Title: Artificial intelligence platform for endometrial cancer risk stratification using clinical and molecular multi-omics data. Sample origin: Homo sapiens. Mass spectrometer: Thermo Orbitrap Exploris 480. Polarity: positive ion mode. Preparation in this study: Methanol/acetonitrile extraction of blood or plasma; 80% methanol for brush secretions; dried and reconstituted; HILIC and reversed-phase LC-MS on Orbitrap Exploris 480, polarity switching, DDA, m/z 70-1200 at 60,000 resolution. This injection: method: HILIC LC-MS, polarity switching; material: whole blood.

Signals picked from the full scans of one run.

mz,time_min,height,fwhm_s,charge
333.898,6.04,7.3e6,15,-
136.940,6.05,1.5e8,7,1
236.916,6.05,3.1e7,16,1
666.760,6.05,1.9e7,15,1
372.829,6.05,1.5e7,20,1
764.737,6.05,1.4e7,15,1
192.907,6.05,1.2e7,22,-
290.884,6.05,8.7e6,22,-
862.714,6.05,8.6e6,9,1
486.838,6.05,7.0e6,18,1
960.692,6.05,6.5e6,8,-
361.921,6.09,1.3e7,7,1
263.944,6.09,1.2e7,8,-
234.917,6.10,1.4e8,16,1
332.894,6.10,1.0e8,15,-
528.848,6.10,4.7e7,14,1
626.825,6.10,4.7e7,9,1
334.892,6.10,3.0e7,15,1
138.938,6.10,2.3e7,19,1
655.852,6.10,1.4e7,7,1
430.871,6.10,1.3e7,15,-
557.875,6.10,1.1e7,7,1
724.802,6.10,7.0e6,8,-
165.967,6.13,3.7e7,8,1
136.940,6.18,1.1e8,9,-
195.977,6.18,2.4e7,8,1
207.989,6.20,1.9e7,7,1
132.077,6.21,1.0e7,8,-
170.033,6.21,9.9e6,7,1
200.068,6.27,1.3e8,9,1
140.995,6.27,2.3e7,9,1
314.788,6.32,7.3e6,15,-
412.764,6.32,7.1e6,13,-
262.984,6.42,1.6e7,5,1
225.027,6.42,1.6e7,5,1
187.071,6.43,3.7e7,5,1
317.056,6.44,1.3e7,11,1
162.112,6.47,2.1e8,15,1
130.050,6.48,6.1e7,2,-
260.944,6.49,1.1e7,7,1
